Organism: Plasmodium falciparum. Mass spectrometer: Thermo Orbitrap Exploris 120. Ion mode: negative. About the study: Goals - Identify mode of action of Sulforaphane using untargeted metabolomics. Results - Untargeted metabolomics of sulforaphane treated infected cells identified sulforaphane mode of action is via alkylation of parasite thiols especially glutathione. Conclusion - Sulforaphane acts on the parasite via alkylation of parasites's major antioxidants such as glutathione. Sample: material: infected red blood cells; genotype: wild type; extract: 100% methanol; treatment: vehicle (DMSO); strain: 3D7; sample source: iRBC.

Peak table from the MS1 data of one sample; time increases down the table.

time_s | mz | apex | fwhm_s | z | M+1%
704 | 383.118 | 1.2e5 | 7 | - | -
704 | 369.022 | 1.0e5 | 10 | - | -
704 | 505.166 | 1.0e5 | 14 | - | -
704 | 399.081 | 1.0e5 | 7 | - | -
704 | 357.141 | 9.7e4 | 31 | - | -
705 | 587.231 | 6.6e5 | 8 | 1 | 35
705 | 185.093 | 3.2e5 | 15 | - | -
705 | 307.115 | 2.9e5 | 12 | - | -
705 | 229.090 | 2.0e5 | 13 | - | -
705 | 334.126 | 1.5e5 | 12 | - | -
705 | 329.008 | 1.5e5 | 5 | - | -
705 | 311.110 | 1.4e5 | 7 | - | -
705 | 481.155 | 1.2e5 | 7 | - | -
705 | 418.132 | 1.1e5 | 6 | - | -
705 | 229.093 | 9.2e4 | 9 | - | -
705 | 205.160 | 9.1e4 | 138 | - | -
705 | 820.571 | 8.9e4 | 24 | - | -
705 | 166.054 | 5.8e5 | 43 | - | -
705 | 116.929 | 3.5e5 | 9 | - | -
705 | 251.065 | 2.6e5 | 8 | - | -
705 | 113.036 | 2.2e5 | 13 | - | -
705 | 153.028 | 1.2e5 | 8 | - | -
705 | 285.082 | 1.2e5 | 7 | - | -
705 | 181.072 | 8.5e4 | 21 | - | -
705 | 193.021 | 7.9e4 | 5 | - | -
705 | 295.031 | 7.8e4 | 6 | - | -
705 | 488.059 | 7.0e4 | 6 | - | -
706 | 171.041 | 6.2e5 | 6 | 1 | 9
706 | 230.080 | 1.6e5 | 14 | - | -
706 | 290.099 | 1.3e5 | 15 | - | -
706 | 288.075 | 9.3e4 | 13 | - | -
707 | 189.052 | 3.1e5 | 13 | - | -
707 | 907.588 | 2.3e5 | 13 | 1 | 48
707 | 414.066 | 8.0e4 | 10 | - | -
708 | 123.902 | 3.3e5 | 14 | - | -
708 | 392.084 | 2.8e5 | 8 | 1 | 17
708 | 294.047 | 2.7e5 | 8 | - | -
708 | 229.089 | 1.9e5 | 10 | - | -
708 | 211.033 | 1.2e5 | 12 | - | -
708 | 533.103 | 1.0e5 | 8 | - | -
708 | 448.230 | 9.3e4 | 20 | - | -
708 | 457.048 | 7.5e4 | 7 | - | -
709 | 73.029 | 2.7e5 | 41 | - | -
709 | 409.087 | 2.7e5 | 15 | - | -
709 | 330.071 | 2.2e5 | 9 | - | -
709 | 548.312 | 1.8e5 | 12 | 1 | 30
709 | 352.053 | 1.5e5 | 12 | - | -
709 | 583.382 | 1.3e5 | 8 | - | -
709 | 114.056 | 1.2e5 | 22 | - | -
709 | 124.007 | 8.9e4 | 13 | - | -
709 | 154.014 | 7.3e4 | 12 | - | -
709 | 555.085 | 6.7e4 | 10 | - | -
709 | 515.054 | 6.7e4 | 8 | - | -
710 | 351.099 | 1.5e5 | 14 | - | -
710 | 617.356 | 1.1e5 | 19 | - | -
711 | 493.072 | 7.7e4 | 8 | - | -
712 | 260.089 | 3.3e5 | 14 | 1 | 14
712 | 576.344 | 3.3e5 | 13 | 1 | 32
712 | 599.366 | 1.9e5 | 11 | 1 | 33
712 | 757.552 | 1.7e5 | 19 | - | -
712 | 118.023 | 1.1e5 | 14 | - | -
712 | 93.020 | 7.3e4 | 6 | - | -
713 | 129.019 | 5.5e5 | 11 | - | -
713 | 585.051 | 1.3e5 | 9 | - | -
713 | 463.064 | 1.0e5 | 8 | - | -
713 | 340.997 | 9.3e4 | 10 | - | -
713 | 469.078 | 7.0e4 | 14 | - | -
713 | 241.960 | 6.9e4 | 10 | - | -
713 | 415.147 | 6.6e4 | 12 | - | -
714 | 233.078 | 7.0e5 | 21 | 1 | 9
714 | 444.032 | 4.2e5 | 9 | 1 | 9
714 | 466.014 | 2.9e5 | 10 | - | -
714 | 178.815 | 1.5e5 | 18 | - | -
714 | 358.125 | 1.4e5 | 16 | - | -
714 | 607.033 | 1.3e5 | 9 | - | -
715 | 229.012 | 6.3e5 | 12 | - | -
715 | 473.189 | 1.8e5 | 13 | - | -
715 | 487.996 | 1.3e5 | 9 | - | -
715 | 435.119 | 1.1e5 | 10 | - | -
715 | 474.184 | 1.1e5 | 12 | - | -
715 | 547.317 | 9.7e4 | 18 | - | -
715 | 758.555 | 9.3e4 | 18 | - | -
715 | 169.098 | 8.8e4 | 33 | - | -
715 | 194.906 | 7.0e5 | 4 | - | -
715 | 729.521 | 6.7e5 | 31 | 1 | 41
715 | 322.045 | 6.1e5 | 11 | 1 | 9
715 | 743.537 | 4.5e5 | 19 | 1 | 42
715 | 569.265 | 3.6e5 | 4 | - | -
715 | 161.994 | 2.4e5 | 15 | - | -
715 | 818.517 | 2.4e5 | 13 | 1 | 36
715 | 217.989 | 1.6e5 | 11 | - | -
715 | 297.047 | 1.4e5 | 72 | - | -
715 | 282.157 | 1.4e5 | 18 | - | -
715 | 458.077 | 1.1e5 | 8 | - | -
715 | 195.906 | 9.2e4 | 5 | - | -
715 | 263.942 | 8.7e4 | 11 | - | -
716 | 116.929 | 5.3e5 | 3 | - | -
716 | 592.348 | 3.4e5 | 12 | 1 | 38
716 | 540.206 | 2.4e5 | 11 | 1 | 29
716 | 180.004 | 9.7e4 | 12 | - | -
716 | 295.966 | 9.4e4 | 9 | - | -
716 | 480.059 | 9.2e4 | 7 | - | -
716 | 629.015 | 8.8e4 | 7 | - | -
716 | 591.344 | 8.4e4 | 18 | - | -
716 | 143.916 | 7.2e4 | 23 | - | -
716 | 299.202 | 7.1e4 | 33 | - | -
717 | 339.039 | 3.4e5 | 9 | - | -
717 | 346.977 | 1.9e5 | 10 | - | -
717 | 324.995 | 1.4e5 | 11 | - | -
717 | 281.953 | 1.1e5 | 14 | - | -
717 | 386.969 | 1.0e5 | 7 | - | -
717 | 745.513 | 6.7e4 | 11 | - | -
717 | 509.978 | 6.6e4 | 7 | - | -
718 | 201.986 | 3.2e5 | 10 | - | -
718 | 502.040 | 9.6e4 | 6 | - | -
718 | 802.512 | 8.5e4 | 16 | - | -
718 | 388.121 | 8.4e4 | 12 | - | -
718 | 449.080 | 6.7e4 | 15 | - | -
719 | 267.958 | 3.0e5 | 7 | - | -
719 | 166.984 | 1.9e5 | 23 | - | -
719 | 158.025 | 1.6e5 | 11 | - | -
719 | 237.091 | 1.4e5 | 11 | - | -
719 | 307.951 | 1.3e5 | 6 | - | -
719 | 122.968 | 1.3e5 | 8 | - | -
719 | 174.088 | 1.2e5 | 8 | - | -
719 | 341.109 | 9.9e4 | 11 | - | -
719 | 399.250 | 9.9e4 | 16 | - | -
719 | 409.099 | 9.1e4 | 7 | - | -
719 | 361.021 | 8.9e4 | 6 | - | -
719 | 370.061 | 7.9e4 | 8 | - | -
720 | 74.025 | 6.3e5 | 13 | - | -
720 | 226.164 | 2.9e5 | 22 | - | -
720 | 228.932 | 1.7e5 | 6 | - | -
720 | 172.958 | 1.7e5 | 8 | - | -
720 | 305.087 | 1.4e5 | 13 | - | -
720 | 782.540 | 1.2e5 | 4 | - | -
720 | 134.047 | 1.2e5 | 16 | - | -
720 | 188.939 | 1.0e5 | 5 | - | -
720 | 162.960 | 7.4e4 | 5 | - | -
720 | 592.321 | 6.6e4 | 5 | - | -
721 | 556.372 | 4.1e5 | 5 | 1 | 28
721 | 103.004 | 3.3e5 | 25 | - | -
721 | 140.919 | 2.4e5 | 16 | - | -
721 | 142.917 | 2.2e5 | 15 | - | -
721 | 308.061 | 1.6e5 | 9 | - | -
721 | 231.060 | 1.2e5 | 4 | - | -
721 | 140.978 | 9.9e4 | 7 | - | -
721 | 278.000 | 8.5e4 | 4 | - | -
721 | 400.990 | 8.0e4 | 6 | - | -
721 | 422.972 | 7.6e4 | 6 | - | -
722 | 387.117 | 6.6e5 | 13 | - | -
722 | 246.073 | 5.9e5 | 6 | - | -
722 | 259.971 | 2.7e5 | 5 | - | -
722 | 500.236 | 2.3e5 | 11 | 1 | 18
722 | 112.040 | 2.2e5 | 16 | - | -
722 | 224.916 | 1.8e5 | 5 | - | -
722 | 307.085 | 1.4e5 | 9 | - | -
722 | 465.160 | 1.3e5 | 7 | - | -
722 | 303.934 | 1.2e5 | 5 | - | -
722 | 467.158 | 1.1e5 | 11 | - | -
722 | 93.034 | 8.5e4 | 41 | - | -
722 | 408.108 | 6.7e4 | 14 | - | -
723 | 549.306 | 4.7e5 | 5 | 1 | 26
723 | 191.020 | 3.4e5 | 7 | - | -
723 | 260.892 | 2.3e5 | 6 | - | -
723 | 360.141 | 2.0e5 | 8 | - | -
723 | 379.929 | 1.5e5 | 4 | - | -
723 | 357.947 | 1.3e5 | 6 | - | -
723 | 228.063 | 1.1e5 | 10 | - | -
723 | 477.906 | 1.1e5 | 5 | - | -
723 | 176.817 | 9.5e4 | 16 | - | -
723 | 300.885 | 8.8e4 | 6 | - | -
723 | 190.018 | 8.3e4 | 21 | - | -
723 | 223.994 | 7.8e4 | 16 | - | -
723 | 175.025 | 7.2e4 | 12 | - | -
724 | 237.989 | 1.7e5 | 8 | - | -
724 | 469.196 | 1.3e5 | 4 | - | -
724 | 415.035 | 9.5e4 | 6 | - | -
724 | 483.211 | 8.9e4 | 5 | - | -
724 | 455.924 | 8.9e4 | 5 | - | -
724 | 333.059 | 8.4e4 | 15 | - | -
724 | 344.050 | 8.4e4 | 5 | - | -
724 | 695.843 | 8.1e4 | 5 | - | -
724 | 597.865 | 7.8e4 | 5 | - | -
724 | 176.896 | 6.6e4 | 4 | - | -
724 | 178.894 | 6.6e4 | 5 | - | -
725 | 197.895 | 4.6e5 | 5 | - | -
725 | 356.999 | 4.5e5 | 10 | - | -
725 | 178.884 | 2.8e5 | 6 | - | -
725 | 194.900 | 1.8e5 | 5 | - | -
725 | 326.989 | 1.3e5 | 5 | - | -
725 | 198.893 | 1.2e5 | 8 | - | -
725 | 575.883 | 1.0e5 | 4 | - | -
725 | 673.861 | 1.0e5 | 5 | - | -
725 | 771.838 | 6.6e4 | 5 | - | -
726 | 389.177 | 7.5e5 | 12 | 1 | 14
726 | 454.838 | 9.3e4 | 11 | - | -
726 | 651.878 | 8.4e4 | 6 | - | -
727 | 169.850 | 2.6e5 | 20 | - | -
727 | 403.192 | 2.6e5 | 13 | - | -
727 | 514.333 | 1.2e5 | 14 | - | -
727 | 357.141 | 9.3e4 | 13 | - | -
727 | 701.327 | 6.7e4 | 4 | - | -
727 | 543.988 | 6.7e4 | 10 | - | -
727 | 167.851 | 2.0e5 | 17 | - | -
727 | 222.765 | 2.0e5 | 7 | - | -
727 | 662.989 | 1.0e5 | 13 | - | -
727 | 371.156 | 8.8e4 | 12 | - | -
727 | 543.030 | 6.8e4 | 10 | - | -
728 | 96.972 | 4.0e5 | 13 | - | -
728 | 610.800 | 2.8e5 | 7 | - | -
728 | 194.952 | 1.8e5 | 9 | - | -
728 | 194.951 | 1.6e5 | 9 | - | -
728 | 789.757 | 1.2e5 | 8 | - | -
728 | 654.764 | 1.2e5 | 9 | - | -
728 | 752.741 | 1.1e5 | 8 | - | -
728 | 96.974 | 8.7e4 | 8 | - | -
728 | 738.984 | 8.3e4 | 10 | - | -
728 | 565.012 | 7.9e4 | 15 | - | -
728 | 774.723 | 7.0e4 | 10 | - | -
728 | 139.007 | 6.9e4 | 8 | - | -
728 | 887.733 | 6.9e4 | 5 | - | -
729 | 414.846 | 5.2e5 | 8 | - | -
729 | 254.913 | 5.0e5 | 13 | - | -
729 | 334.880 | 4.4e5 | 9 | - | -
729 | 366.045 | 4.0e5 | 14 | - | -
729 | 488.877 | 3.8e5 | 8 | - | -
729 | 777.784 | 3.1e5 | 7 | - | -
729 | 236.903 | 2.0e5 | 11 | - | -
729 | 740.768 | 2.0e5 | 7 | - | -
729 | 294.928 | 1.8e5 | 10 | - | -
729 | 804.791 | 1.6e5 | 6 | - | -
729 | 680.788 | 1.6e5 | 8 | - | -
729 | 775.474 | 1.5e5 | 15 | 1 | 42
729 | 224.763 | 1.4e5 | 12 | - | -
729 | 632.782 | 1.2e5 | 10 | - | -
729 | 778.766 | 1.1e5 | 7 | - | -
729 | 414.886 | 9.9e4 | 10 | - | -
729 | 220.767 | 9.8e4 | 12 | - | -
729 | 308.057 | 9.3e4 | 13 | - | -
729 | 96.965 | 8.1e4 | 12 | - | -
729 | 657.825 | 8.1e4 | 5 | - | -
729 | 225.124 | 7.4e4 | 71 | - | -
729 | 264.952 | 7.2e4 | 9 | - | -
729 | 1022.726 | 6.9e4 | 6 | - | -
729 | 902.767 | 6.9e4 | 6 | - | -
729 | 951.825 | 6.9e4 | 4 | - | -
730 | 679.807 | 5.1e5 | 9 | - | -
730 | 608.836 | 4.6e5 | 8 | - | -
730 | 826.772 | 4.3e5 | 7 | - | -
730 | 668.816 | 3.6e5 | 8 | - | -
730 | 717.804 | 2.9e5 | 7 | - | -
730 | 619.827 | 2.8e5 | 9 | - | -
730 | 706.813 | 2.7e5 | 7 | - | -
730 | 924.749 | 2.3e5 | 7 | - | -
730 | 766.792 | 2.1e5 | 7 | - | -
730 | 534.805 | 1.8e5 | 11 | - | -
730 | 691.779 | 1.7e5 | 9 | - | -
730 | 729.777 | 1.6e5 | 8 | - | -
730 | 586.854 | 1.5e5 | 5 | - | -
730 | 755.802 | 1.4e5 | 6 | - | -
730 | 815.781 | 1.2e5 | 8 | - | -
730 | 265.148 | 1.2e5 | 14 | - | -
730 | 356.861 | 1.1e5 | 10 | - | -
730 | 909.715 | 9.8e4 | 11 | - | -
730 | 838.746 | 9.7e4 | 7 | - | -
730 | 582.812 | 9.6e4 | 9 | - | -
730 | 436.828 | 9.6e4 | 8 | - | -
730 | 171.848 | 7.9e4 | 25 | - | -
730 | 446.011 | 7.8e4 | 8 | - | -
730 | 132.946 | 7.8e4 | 10 | - | -
730 | 958.702 | 7.8e4 | 8 | - | -
730 | 864.769 | 7.7e4 | 5 | - | -
730 | 876.741 | 7.1e4 | 5 | - | -
730 | 969.694 | 6.8e4 | 10 | - | -
730 | 534.845 | 6.6e4 | 11 | - | -
731 | 848.754 | 4.9e5 | 9 | - | -
731 | 158.925 | 3.7e5 | 10 | - | -
731 | 98.974 | 3.3e5 | 12 | - | -
731 | 837.763 | 2.4e5 | 8 | - | -
731 | 875.761 | 1.6e5 | 7 | - | -
731 | 935.739 | 1.6e5 | 8 | - | -
731 | 827.753 | 1.6e5 | 5 | - | -
731 | 570.839 | 1.5e5 | 9 | - | -
731 | 631.800 | 1.5e5 | 8 | - | -
731 | 296.895 | 1.4e5 | 12 | - | -
731 | 984.728 | 1.2e5 | 5 | - | -
731 | 849.735 | 1.2e5 | 9 | - | -
731 | 751.759 | 1.1e5 | 9 | - | -
731 | 625.948 | 1.1e5 | 12 | - | -
731 | 1044.708 | 7.3e4 | 5 | - | -
731 | 603.966 | 6.8e4 | 9 | - | -
732 | 690.798 | 4.8e5 | 8 | 1 | 13
732 | 788.775 | 3.7e5 | 7 | - | -
732 | 946.731 | 2.9e5 | 7 | - | -
732 | 642.791 | 1.6e5 | 11 | - | -
732 | 387.010 | 1.4e5 | 11 | - | -
732 | 995.719 | 1.1e5 | 7 | - | -
732 | 986.717 | 1.0e5 | 5 | - | -
732 | 347.129 | 9.0e4 | 11 | - | -
732 | 762.750 | 8.7e4 | 8 | - | -
732 | 316.910 | 8.6e4 | 12 | - | -
732 | 947.712 | 8.5e4 | 5 | - | -
732 | 194.954 | 8.0e4 | 6 | - | -
732 | 604.793 | 6.9e4 | 11 | - | -
732 | 266.968 | 6.7e4 | 8 | - | -
733 | 739.786 | 4.1e5 | 8 | 1 | 11
733 | 581.830 | 3.5e5 | 10 | - | -
733 | 799.766 | 2.7e5 | 10 | - | -
733 | 957.722 | 2.1e5 | 7 | - | -
733 | 96.972 | 2.1e5 | 7 | - | -
733 | 886.752 | 2.1e5 | 8 | - | -
733 | 908.734 | 1.9e5 | 5 | - | -
733 | 168.991 | 1.5e5 | 7 | - | -
733 | 898.723 | 1.2e5 | 9 | - | -
733 | 860.726 | 1.1e5 | 6 | - | -
733 | 176.931 | 1.1e5 | 8 | - | -
733 | 811.738 | 1.1e5 | 10 | - | -
733 | 800.747 | 9.3e4 | 10 | - | -
733 | 773.740 | 8.7e4 | 7 | - | -
733 | 980.682 | 8.5e4 | 5 | - | -
733 | 920.706 | 7.8e4 | 9 | - | -
733 | 1018.683 | 7.8e4 | 6 | - | -
733 | 527.958 | 7.3e4 | 16 | - | -
733 | 283.256 | 7.2e4 | 17 | - | -
733 | 822.729 | 6.7e4 | 6 | - | -
734 | 174.947 | 5.5e5 | 14 | - | -
734 | 96.971 | 5.0e5 | 10 | - | -
734 | 592.821 | 5.0e5 | 8 | - | -
734 | 289.033 | 4.5e5 | 11 | - | -
734 | 701.788 | 3.8e5 | 8 | - | -
734 | 968.713 | 2.8e5 | 6 | - | -
734 | 810.757 | 2.7e5 | 6 | - | -
734 | 859.745 | 2.3e5 | 6 | - | -
734 | 897.742 | 2.1e5 | 8 | - | -
734 | 919.724 | 1.8e5 | 5 | - | -
734 | 990.695 | 1.7e5 | 6 | - | -
734 | 260.125 | 1.4e5 | 12 | - | -
734 | 702.770 | 1.3e5 | 5 | - | -
734 | 593.802 | 1.2e5 | 10 | - | -
734 | 1028.691 | 1.1e5 | 7 | - | -
734 | 1006.710 | 1.0e5 | 8 | - | -
734 | 467.035 | 1.0e5 | 18 | - | -
734 | 1017.701 | 1.0e5 | 5 | - | -
734 | 527.971 | 1.0e5 | 16 | - | -
734 | 653.782 | 8.8e4 | 12 | - | -
734 | 724.753 | 6.9e4 | 8 | - | -
734 | 871.718 | 6.8e4 | 10 | - | -
735 | 346.125 | 5.8e5 | 11 | - | -
735 | 772.759 | 5.7e5 | 8 | - | -
735 | 641.809 | 5.2e5 | 9 | 1 | 9
735 | 712.779 | 4.2e5 | 5 | - | -
735 | 870.736 | 3.8e5 | 7 | - | -
735 | 663.791 | 3.6e5 | 6 | - | -
735 | 603.812 | 3.4e5 | 7 | - | -
735 | 892.718 | 3.2e5 | 6 | - | -
735 | 723.770 | 2.8e5 | 5 | - | -
735 | 761.768 | 2.5e5 | 7 | - | -
735 | 543.832 | 2.5e5 | 6 | - | -
735 | 930.716 | 2.1e5 | 5 | - | -
735 | 821.747 | 1.8e5 | 6 | - | -
735 | 881.727 | 1.8e5 | 5 | - | -
735 | 979.703 | 1.3e5 | 6 | - | -
735 | 318.877 | 1.2e5 | 17 | - | -
735 | 1001.685 | 1.1e5 | 5 | - | -
735 | 882.709 | 8.9e4 | 5 | - | -
735 | 931.697 | 8.6e4 | 5 | - | -
735 | 893.700 | 8.5e4 | 4 | - | -
735 | 444.102 | 7.1e4 | 6 | - | -
735 | 942.688 | 7.1e4 | 5 | - | -
736 | 794.741 | 3.9e5 | 6 | - | -
736 | 565.814 | 3.2e5 | 5 | - | -
736 | 614.803 | 3.1e5 | 5 | - | -
736 | 832.739 | 1.8e5 | 5 | - | -
736 | 843.730 | 1.7e5 | 5 | - | -
736 | 783.750 | 1.5e5 | 5 | - | -
736 | 941.706 | 1.5e5 | 5 | - | -
736 | 854.721 | 1.3e5 | 4 | - | -
736 | 963.689 | 1.3e5 | 4 | - | -
736 | 505.835 | 1.2e5 | 5 | - | -
736 | 952.697 | 1.2e5 | 5 | - | -
736 | 340.858 | 1.2e5 | 8 | - | -
736 | 1012.677 | 1.1e5 | 4 | - | -
736 | 242.115 | 7.5e4 | 10 | - | -
736 | 194.997 | 7.4e4 | 15 | - | -
736 | 784.731 | 7.4e4 | 5 | - | -
736 | 358.869 | 5.7e5 | 8 | - | -
736 | 696.764 | 5.2e5 | 6 | - | -
736 | 816.723 | 3.7e5 | 4 | - | -
736 | 516.825 | 3.4e5 | 5 | - | -
736 | 718.746 | 3.4e5 | 5 | - | -
736 | 625.794 | 3.2e5 | 5 | - | -
736 | 527.817 | 2.8e5 | 5 | - | -
736 | 467.837 | 2.6e5 | 5 | - | -
736 | 587.796 | 2.4e5 | 5 | - | -
736 | 309.506 | 2.3e5 | 14 | - | -
736 | 914.700 | 2.3e5 | 5 | - | -
736 | 647.775 | 2.2e5 | 5 | - | -
736 | 685.773 | 2.1e5 | 5 | - | -
736 | 734.763 | 2.1e5 | 5 | - | -
